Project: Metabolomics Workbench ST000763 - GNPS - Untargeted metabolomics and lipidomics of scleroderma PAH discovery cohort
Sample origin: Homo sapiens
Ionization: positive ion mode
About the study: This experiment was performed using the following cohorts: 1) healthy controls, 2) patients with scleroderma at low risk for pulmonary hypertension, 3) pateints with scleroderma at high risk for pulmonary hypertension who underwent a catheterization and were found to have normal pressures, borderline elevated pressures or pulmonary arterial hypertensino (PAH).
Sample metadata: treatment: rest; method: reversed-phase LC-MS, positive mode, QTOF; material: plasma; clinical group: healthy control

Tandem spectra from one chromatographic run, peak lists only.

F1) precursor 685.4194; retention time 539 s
278.293,2
296.297,1
299.201,2
317.208,5
355.078,1
356.065,2
411.342,1
429.098,3
430.082,1
439.379,2
440.380,2
440.411,1
467.427,4
468.414,1
644.291,1
650.599,1
685.414,100

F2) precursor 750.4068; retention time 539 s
88.113,3
310.309,3
709.379,100
750.404,17

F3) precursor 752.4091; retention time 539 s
88.113,22
89.116,3
635.659,2
647.649,16
653.658,5
665.662,8
710.384,2
711.379,100
752.408,20

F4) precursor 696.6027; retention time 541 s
247.240,3
292.301,2
293.213,6
310.319,2
311.225,9
325.306,2
328.315,3
369.352,50
397.332,9
423.347,6
437.359,4
439.383,5
451.377,7
479.420,3
495.436,2
495.456,2
523.474,3
535.463,2
563.506,5
577.519,5
579.553,2
581.538,40
652.662,2
660.669,8
661.582,2
678.677,47
679.571,3
696.607,100

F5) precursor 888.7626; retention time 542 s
261.221,2
573.488,6
575.502,11
597.487,14
835.718,4
853.726,100
888.760,52

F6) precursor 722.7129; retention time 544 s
59.063,9
264.269,1
369.354,2
423.344,1
425.361,6
435.354,1
449.360,4
451.379,1
463.378,1
465.398,1
477.398,1
521.456,3
522.521,3
540.527,2
547.475,1
549.487,1
561.480,2
575.503,3
589.513,1
607.562,1
623.652,1
628.647,1
646.646,2
664.657,1
686.638,2
705.510,1
720.396,1
722.711,100

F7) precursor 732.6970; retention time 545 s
88.113,15
184.073,2
264.268,2
282.284,1
283.247,1
296.292,1
367.333,1
369.340,1
370.355,3
371.100,1
371.356,2
645.592,1
646.641,7
664.636,1
664.654,5
674.646,2
714.677,1
730.374,1
732.697,100

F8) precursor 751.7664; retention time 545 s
88.114,28
264.269,3
628.638,1
646.648,18
652.662,2
664.658,8
751.763,100

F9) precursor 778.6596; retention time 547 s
193.016,2
209.011,2
221.047,12
237.041,3
461.290,4
473.329,22
489.329,4
491.341,4
713.582,2
725.598,7
743.620,78
760.638,3
761.626,12
778.659,100

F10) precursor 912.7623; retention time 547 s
279.230,1
413.261,1
414.271,1
565.482,1
573.484,1
575.508,4
577.513,2
589.482,1
591.497,2
599.504,18
601.516,5
613.483,10
615.499,18
617.514,9
620.529,1
621.484,1
625.517,1
639.500,1
824.645,1
833.508,1
877.726,7
895.681,1
895.734,15
912.760,100

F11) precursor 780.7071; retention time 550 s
88.113,22
102.129,1
222.048,1
223.046,1
467.406,1
474.330,1
475.325,2
493.420,1
495.436,1
507.406,1
521.458,1
523.474,1
549.487,8
577.517,16
597.482,1
721.476,1
727.617,1
745.622,10
763.634,2
778.207,1
780.700,100

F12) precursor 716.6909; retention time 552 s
59.063,30
716.692,100

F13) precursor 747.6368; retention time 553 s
59.063,6
69.047,1
88.076,2
88.113,67
89.117,15
102.129,4
184.072,2
328.282,2
340.291,2
413.274,1
502.389,2
524.473,2
524.494,2
606.537,2
640.626,4
661.662,4
679.603,4
679.635,2
681.627,18
687.598,2
687.635,9
747.637,100

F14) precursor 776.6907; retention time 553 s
88.112,50
118.081,6
177.126,12
311.312,5
360.360,8
371.107,4
476.381,6
477.358,6
477.396,5
505.408,5
523.472,5
551.493,7
575.501,15
577.510,19
577.541,3
601.511,3
640.627,100
675.627,5
675.660,20
680.626,15
716.444,6
716.557,28
741.737,6
758.593,14
759.633,11
759.659,15
759.734,8
759.766,15

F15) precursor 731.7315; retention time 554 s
57.074,1
74.098,19
102.129,1
184.071,3
264.261,1
311.297,1
341.295,2
475.474,1
640.636,5
671.595,4
671.673,1
713.583,1
714.563,1
731.729,100

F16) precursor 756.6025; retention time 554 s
100.113,1
184.075,1
336.166,1
337.243,16
397.299,2
416.313,1
525.478,1
636.534,1
694.354,1
696.588,31
754.191,1
756.609,100

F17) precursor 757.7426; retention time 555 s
83.087,1
100.113,23
337.241,3
338.246,3
696.595,1
697.587,10
755.316,1
757.745,100

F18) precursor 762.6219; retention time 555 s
263.236,3
463.379,31
465.395,100
467.414,2
491.409,45
493.423,2
517.428,9
519.442,38
545.457,46
547.477,13
573.489,48
575.502,7
601.520,30
680.621,100
702.603,6
727.626,3
745.634,17

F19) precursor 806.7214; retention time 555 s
88.113,14
184.074,2
313.278,1
343.263,3
413.281,1
414.267,1
415.272,2
416.274,1
422.321,1
493.423,1
495.441,18
519.447,1
521.455,4
533.414,1
533.438,1
547.473,2
549.490,4
561.442,1
575.502,15
577.515,7
603.536,6
681.629,1
702.605,12
743.466,1
747.498,1
789.657,4
804.134,1
806.714,100

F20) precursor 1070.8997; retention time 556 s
413.266,75
414.279,2
663.453,4
680.621,100
969.850,6
1070.897,90

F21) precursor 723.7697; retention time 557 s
59.063,6
88.113,33
340.290,1
423.386,1
424.372,1
608.569,2
618.662,1
636.668,12
660.679,2
663.447,2
688.632,3
705.693,1
723.768,100

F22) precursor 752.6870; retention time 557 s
88.114,25
89.118,1
361.271,1
369.342,1
392.291,1
453.389,1
479.372,1
507.439,1
563.490,1
661.681,3
711.385,8
717.571,2
717.707,1
734.715,2
734.726,1
735.705,1
750.732,1
752.687,100

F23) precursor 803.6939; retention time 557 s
59.064,7
411.949,2
413.265,93
803.685,100

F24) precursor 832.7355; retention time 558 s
88.114,15
519.440,3
521.454,22
535.444,1
545.459,1
547.475,3
561.440,1
573.490,4
575.500,4
587.458,1
601.517,14
603.530,1
615.494,1
773.503,1
815.672,4
830.077,1
832.731,100

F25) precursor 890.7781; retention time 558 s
261.222,4
573.487,11
575.505,4
576.509,10
577.516,29
590.483,3
591.489,5
592.505,4
593.503,5
599.503,16
603.533,2
615.496,3
616.503,11
617.506,15
837.729,9
855.742,72
873.741,11
890.774,100

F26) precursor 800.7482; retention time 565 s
236.237,2
264.269,14
391.283,2
392.288,4
393.293,3
479.410,6
481.422,4
502.502,15
505.422,4
520.511,3
522.524,3
543.440,2
599.503,9
718.607,26
782.733,100
783.635,2
783.662,3
800.747,48

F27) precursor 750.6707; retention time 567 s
88.114,9
451.379,5
453.399,3
463.377,1
477.394,7
479.408,5
491.407,1
493.422,4
495.435,1
505.426,5
521.459,3
533.455,1
535.473,1
549.487,32
561.495,1
563.504,2
575.505,1
577.521,2
589.514,1
715.598,1
732.718,1
748.248,1
750.660,100

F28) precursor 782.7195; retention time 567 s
59.064,1
88.114,25
184.074,9
495.434,1
523.477,2
551.501,10
579.537,1
599.496,1
723.493,2
744.448,1
747.626,1
764.695,1
765.628,1
765.671,1
780.121,1
782.721,100

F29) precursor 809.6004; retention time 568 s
88.113,90
89.116,12
184.073,2
521.456,3
522.471,7
536.437,2
549.485,9
550.489,14
577.519,18
578.523,49
743.623,2
750.575,2
751.644,3
758.586,2
774.624,3
792.667,5
807.152,2
809.602,100

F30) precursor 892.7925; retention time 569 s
261.222,2
339.289,1
573.489,7
575.373,1
575.505,23
576.499,1
577.520,6
578.520,4
579.533,11
591.495,2
592.503,6
593.504,8
596.475,1
597.481,1
598.490,1
599.496,1
601.521,9
603.534,27
604.532,1
605.546,2
617.513,1
618.519,5
619.520,7
827.661,4
839.747,3
857.757,35
875.761,14
892.785,100

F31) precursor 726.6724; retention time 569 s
88.114,9
95.090,1
326.315,1
413.271,1
439.369,1
442.405,1
453.390,4
467.410,8
481.425,10
495.439,4
509.455,13
523.479,2
537.486,4
726.665,100

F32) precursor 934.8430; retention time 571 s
88.112,14
337.276,6
339.289,8
599.502,2
613.482,11
615.499,10
621.493,3
623.502,100
625.519,66
635.455,2
647.502,4
770.636,2
899.694,3
917.717,49

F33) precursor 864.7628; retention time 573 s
263.237,1
339.291,1
423.349,1
439.340,1
477.393,1
493.388,2
519.439,2
543.440,4
545.456,1
547.471,5
549.488,23
551.502,5
563.468,1
565.482,24
573.486,2
575.501,2
577.518,12
579.532,1
591.497,23
593.515,3
597.486,1
599.503,1
601.515,7
619.529,12
647.506,1
829.725,5
847.735,17
864.756,100

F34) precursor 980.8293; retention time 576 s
281.051,2
291.232,7
429.091,2
655.492,10
895.728,3
963.729,100

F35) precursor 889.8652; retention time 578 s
88.113,19
89.118,3
574.499,4
575.495,4
576.503,8
577.529,4
578.512,7
591.507,2
592.487,4
600.504,6
601.511,3
602.518,10
604.521,5
615.506,2
616.500,4
784.758,7
802.767,6
821.654,10
821.691,5
823.694,3
854.723,4
872.692,3
872.729,4
872.759,9
872.830,2
886.884,2
887.056,2
889.861,100

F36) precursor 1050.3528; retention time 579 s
88.113,32
184.074,61
767.628,3
795.649,19
821.650,9
821.677,5
822.633,13
822.663,22
822.685,19
937.547,13
982.517,14
1006.641,7
1050.345,100

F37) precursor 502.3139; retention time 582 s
88.112,44
102.130,1
102.136,2
111.094,5
177.109,2
264.271,6
467.298,5
485.345,16
502.321,100

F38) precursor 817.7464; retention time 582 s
243.211,6
261.220,10
262.225,5
339.290,3
517.421,14
518.428,24
519.440,14
520.444,23
521.456,57
522.459,100
543.442,12
544.444,22
545.456,10
546.458,21
548.474,5
571.471,10
572.475,25
573.488,7
574.489,24
575.502,3
576.507,8
599.503,14
600.507,40
601.518,4
602.524,12
782.676,10
800.683,43
815.108,3

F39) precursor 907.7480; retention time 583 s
59.063,3
88.112,2
575.512,2
598.501,1
610.499,1
634.516,2
745.628,2
746.638,3
822.665,21
847.612,3
847.657,8
847.698,1
849.654,1
849.694,3
890.793,1
904.817,3
907.742,100

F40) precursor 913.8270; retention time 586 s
88.113,4
600.505,3
601.518,51
602.521,100
603.535,14
604.537,30
613.482,3
614.485,6
616.502,4
878.728,3
896.740,40

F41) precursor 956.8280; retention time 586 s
88.113,5
184.071,1
771.613,1
797.671,1
813.666,1
871.674,3
871.735,5
874.698,12
898.678,2
898.714,1
909.630,1
939.745,1
956.821,100

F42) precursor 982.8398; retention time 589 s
88.114,7
184.075,1
291.236,1
355.072,1
656.508,1
657.495,1
792.705,1
798.669,1
824.696,1
897.700,17
897.752,7
900.716,15
905.652,1
923.631,1
924.717,11
965.693,1
965.741,9
982.839,100

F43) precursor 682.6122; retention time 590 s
147.116,3
161.133,2
175.148,2
215.179,3
279.235,4
287.271,2
297.240,5
367.334,14
369.352,100
385.346,8
609.374,2
647.573,3
665.591,5
682.608,64

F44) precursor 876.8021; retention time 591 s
100.113,1
102.128,28
565.516,1
575.499,1
578.521,1
603.529,1
859.664,1
859.776,1
873.696,1
876.797,100

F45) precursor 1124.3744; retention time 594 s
88.113,25
849.730,4
899.716,4
923.719,12
1008.651,3
1124.380,100

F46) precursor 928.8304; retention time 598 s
100.113,1
102.128,24
599.505,1
601.521,1
621.481,1
817.506,1
893.641,1
911.742,2
920.750,1
925.892,1
928.825,100

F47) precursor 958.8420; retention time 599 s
88.113,8
599.505,2
611.501,2
637.518,3
639.536,2
873.687,7
875.698,3
876.712,100
900.716,12
941.765,3

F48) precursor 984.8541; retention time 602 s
88.114,4
102.130,1
826.697,2
899.711,12
901.712,1
902.727,45
926.729,19
984.843,100

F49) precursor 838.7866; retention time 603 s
88.113,28
495.435,1
496.435,1
496.456,1
522.454,1
551.505,5
579.519,1
582.459,1
598.499,1
761.498,3
773.548,2
778.688,2
791.546,1
838.777,100

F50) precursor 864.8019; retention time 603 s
88.114,43
549.487,2
551.505,5
577.520,14
605.548,1
847.732,2
862.035,1
864.794,100

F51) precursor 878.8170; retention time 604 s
102.129,39
577.515,1
861.681,1
875.712,2
878.811,100
